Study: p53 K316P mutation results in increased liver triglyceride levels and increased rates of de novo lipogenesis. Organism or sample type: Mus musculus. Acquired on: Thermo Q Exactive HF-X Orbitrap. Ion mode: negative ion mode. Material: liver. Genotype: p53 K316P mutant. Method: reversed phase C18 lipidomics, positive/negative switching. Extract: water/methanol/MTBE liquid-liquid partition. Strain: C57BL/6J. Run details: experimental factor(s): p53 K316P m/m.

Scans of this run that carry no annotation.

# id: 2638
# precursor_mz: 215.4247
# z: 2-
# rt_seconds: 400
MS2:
60.6950 21
97.3288 14
100.2460 15
108.3411 15
110.7429 15
112.9851 20
122.8934 42
125.8724 77
128.9950 26
157.8623 44
160.4841 16
166.9920 59
179.8848 16
186.8985 17
194.9879 100
195.0054 30
217.1532 36
222.0858 18
223.2440 14

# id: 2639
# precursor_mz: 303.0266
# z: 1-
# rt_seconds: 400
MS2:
118.0361 11
216.9894 29
242.9843 11
254.9832 13
257.0207 100
282.9820 44

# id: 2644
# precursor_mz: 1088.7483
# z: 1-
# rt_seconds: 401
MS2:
143.1182 41
144.1016 33
155.0819 63
186.1244 60
197.1283 100
200.1393 30
256.2025 45
299.2136 28
302.1902 75
508.3491 56
893.6102 27
1088.7466 56

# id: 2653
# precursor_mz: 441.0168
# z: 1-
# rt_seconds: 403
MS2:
96.9592 6
127.1301 3
220.7511 3
237.1264 2
420.9910 4
441.0172 100

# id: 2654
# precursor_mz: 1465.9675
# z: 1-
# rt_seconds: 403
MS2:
218.9201 62
218.9401 100
417.6223 57
1427.4740 58

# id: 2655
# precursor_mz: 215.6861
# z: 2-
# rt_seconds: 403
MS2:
60.6277 24
61.9872 12
69.1934 14
70.9708 12
74.3846 12
122.8930 16
125.8724 100
128.9946 15
142.0952 13
157.8627 23
166.9924 29
186.8968 16
192.1907 13
194.9873 45
218.9093 24
218.9301 18

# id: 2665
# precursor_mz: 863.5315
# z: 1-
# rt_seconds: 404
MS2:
60.9775 31
60.9805 57
185.8219 27
213.0137 100
302.1930 69
400.0011 27
435.0229 40
520.7252 29
556.7803 30
618.8306 27
715.0190 28

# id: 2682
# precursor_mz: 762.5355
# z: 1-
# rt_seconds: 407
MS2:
60.9783 100
80.9403 47
136.1241 43
320.2821 59
426.3858 56

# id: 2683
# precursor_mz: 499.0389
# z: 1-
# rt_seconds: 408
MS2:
67.9564 11
83.0487 12
152.0672 11
154.2028 12
213.0146 14
453.0336 100

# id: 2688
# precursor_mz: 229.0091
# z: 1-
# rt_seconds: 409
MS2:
215.1058 1
229.0090 100

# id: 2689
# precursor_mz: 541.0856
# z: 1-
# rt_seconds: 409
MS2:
60.9817 17
60.9850 7
150.8961 6
190.7948 7
195.0220 6
201.8260 7
213.0140 73
331.0312 8
357.0596 6
438.5080 6
497.0953 100

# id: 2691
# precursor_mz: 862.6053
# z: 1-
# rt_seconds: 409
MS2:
60.9794 100
85.9258 40
108.9921 43
200.2362 42
213.0143 65
263.2820 46
704.3687 51
775.5126 46

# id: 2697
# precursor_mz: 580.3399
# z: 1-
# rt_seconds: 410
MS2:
60.0208 75
129.1049 81
203.0895 79
319.0341 72
346.1782 89
367.0354 94
414.2356 77
511.8527 81
580.3386 100

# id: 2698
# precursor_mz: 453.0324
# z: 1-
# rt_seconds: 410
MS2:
52.8958 5
112.8832 5
143.0108 25
213.0136 56
218.9413 8
218.9607 8
249.7835 7
453.0336 100

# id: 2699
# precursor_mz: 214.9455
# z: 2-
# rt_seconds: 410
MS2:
60.9843 29
65.3818 15
66.0919 15
72.4959 15
89.3403 14
112.8145 17
118.2551 13
122.8929 47
125.8721 36
128.9949 18
157.8631 25
166.9918 67
183.0319 15
186.8969 26
194.9867 100
195.0053 29

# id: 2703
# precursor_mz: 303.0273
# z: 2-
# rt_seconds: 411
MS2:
51.5760 8
59.7555 8
59.8557 9
60.9841 27
61.2821 9
119.3518 11
177.8309 11
198.2441 10
200.9677 10
210.5542 12
216.9895 24
242.9870 14
254.9860 17
257.0219 100
262.9942 13
282.9809 32

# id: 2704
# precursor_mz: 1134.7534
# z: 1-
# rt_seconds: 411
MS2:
81.0953 74
96.0043 64
302.1871 100
393.0062 76

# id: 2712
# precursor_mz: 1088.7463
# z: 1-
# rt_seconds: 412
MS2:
124.0391 25
135.0289 22
143.1183 63
144.1025 21
155.0820 65
186.1249 40
197.1295 100
256.2031 30
459.2219 25
508.3556 52
613.6492 26
737.5287 47
893.6246 40
1088.7378 53

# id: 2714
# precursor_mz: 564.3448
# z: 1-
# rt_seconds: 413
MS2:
60.9179 9
164.2151 4
214.9819 15
215.0086 16
302.1900 6
318.7838 4
361.0692 4
564.3448 100

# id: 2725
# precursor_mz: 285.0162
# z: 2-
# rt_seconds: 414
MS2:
57.8405 6
60.9863 7
60.9893 12
63.9891 6
75.8263 8
112.1604 6
122.2551 7
151.9886 6
216.9892 15
244.9831 16
257.0214 100
264.9907 22
302.2378 28

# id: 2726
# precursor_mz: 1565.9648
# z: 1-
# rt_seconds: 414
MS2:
151.8346 47
223.1576 45
302.1835 100
491.6794 48
632.6341 46
657.0084 57

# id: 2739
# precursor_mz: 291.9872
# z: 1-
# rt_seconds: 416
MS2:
77.9640 2
228.0251 98
291.9873 100

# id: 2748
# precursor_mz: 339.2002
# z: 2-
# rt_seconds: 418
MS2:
56.5453 2
57.0634 2
60.7354 4
61.6527 2
63.4081 2
76.0531 2
80.2725 2
85.4828 2
157.5380 2
183.0114 10
200.8832 2
216.4938 5
216.5197 3
278.9847 3
290.9869 3
298.9952 3
318.9788 4
339.1999 100
351.6039 2

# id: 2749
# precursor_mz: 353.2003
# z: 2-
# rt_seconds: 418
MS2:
53.3971 5
60.8542 8
96.9591 40
105.5223 5
113.1076 4
117.5185 4
120.3740 5
123.5027 5
182.9001 4
215.3324 36
248.9186 5
266.9870 10
292.9832 5
294.0534 5
302.2281 7
306.1116 5
353.2004 100

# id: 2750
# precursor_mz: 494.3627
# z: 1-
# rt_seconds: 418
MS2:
74.9686 9
78.9578 64
96.9591 40
140.0110 48
178.9700 10
433.3117 21
481.0247 14
494.3586 100

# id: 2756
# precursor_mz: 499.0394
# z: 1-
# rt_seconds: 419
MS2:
51.9177 9
80.0542 11
87.9090 11
92.8604 10
213.0154 21
226.7964 9
329.0277 11
453.0320 100
491.9366 11

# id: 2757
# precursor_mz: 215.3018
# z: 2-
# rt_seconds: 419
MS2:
51.3460 13
60.5906 14
81.5514 15
112.9848 16
116.9947 20
120.4120 13
122.8930 32
125.8722 67
128.9948 19
146.2966 14
157.8618 22
166.9921 65
186.8972 27
194.9866 100
195.0052 28
218.9451 30

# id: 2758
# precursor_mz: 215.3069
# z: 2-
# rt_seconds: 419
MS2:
60.6266 23
60.6300 15
66.1745 13
66.5105 16
103.2681 16
116.8498 16
116.9946 21
122.8937 31
125.8723 100
128.9947 38
131.9111 17
153.1275 16
157.8622 24
161.2239 15
166.9918 60
173.5717 14
184.2556 18
186.8966 42
194.9870 94
195.0041 15
218.9187 30
218.9393 26

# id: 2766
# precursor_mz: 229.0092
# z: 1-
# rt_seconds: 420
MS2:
215.0996 1
229.0091 100

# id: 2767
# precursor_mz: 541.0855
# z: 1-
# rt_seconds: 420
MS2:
60.9811 15
60.9842 8
195.0229 11
213.0140 85
213.8823 8
343.1329 8
463.5309 7
497.0962 100

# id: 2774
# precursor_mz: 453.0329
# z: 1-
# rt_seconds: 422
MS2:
143.0101 28
172.9993 5
213.0140 47
216.7519 4
217.1548 13
217.1788 9
288.6810 4
453.0338 100

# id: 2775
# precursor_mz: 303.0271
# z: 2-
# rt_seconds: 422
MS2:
60.9058 12
60.9838 22
73.5119 10
74.5213 10
88.2008 11
164.3505 10
216.9891 37
257.0206 100
262.9922 12
282.9780 27
284.9425 12

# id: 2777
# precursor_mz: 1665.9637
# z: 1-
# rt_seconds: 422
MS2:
189.0309 77
189.8660 78
261.8748 84
290.0233 86
500.2654 84
508.2289 81
510.0205 76
632.6063 100
997.4073 88
1314.8466 96

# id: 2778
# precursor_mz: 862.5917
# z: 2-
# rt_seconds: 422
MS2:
367.0153 66
434.0276 42
435.0204 100
834.1725 45

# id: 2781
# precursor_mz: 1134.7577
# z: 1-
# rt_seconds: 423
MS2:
103.1788 76
126.4944 74
196.1311 100
484.8593 95
955.6761 89

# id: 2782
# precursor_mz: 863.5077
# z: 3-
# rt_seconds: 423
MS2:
435.0225 100

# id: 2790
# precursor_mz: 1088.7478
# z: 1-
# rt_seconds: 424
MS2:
101.0708 11
143.1181 35
155.0819 35
186.1238 30
197.1290 49
215.0045 100
225.1612 11
256.2033 24
310.2121 13
332.2948 12
389.7148 12
880.1742 13
893.6288 16
1088.7500 27

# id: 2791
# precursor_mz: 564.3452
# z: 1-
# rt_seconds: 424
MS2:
60.9810 22
60.9840 25
77.9088 19
126.8789 17
175.0692 18
199.1880 16
214.9899 36
224.9799 17
302.1912 29
420.6531 18
492.5741 18
564.3474 100

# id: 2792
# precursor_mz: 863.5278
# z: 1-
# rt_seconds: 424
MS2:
60.9781 56
60.9811 28
62.0248 24
68.0120 28
213.0138 100
299.2143 29
348.7580 27
435.0293 29
505.2442 30
536.2181 28

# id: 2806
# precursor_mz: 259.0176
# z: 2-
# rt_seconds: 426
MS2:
60.6616 1
68.8585 1
72.0569 1
123.1727 1
143.0106 9
154.9919 1
163.0170 2
169.2044 1
174.9987 1
190.9925 1
191.0128 1
192.9891 2
211.0167 2
213.0143 25
213.7820 1
214.0175 1
217.9606 2
218.9866 1
230.9860 1
231.0268 1
239.0136 6
257.0045 2
259.0177 100
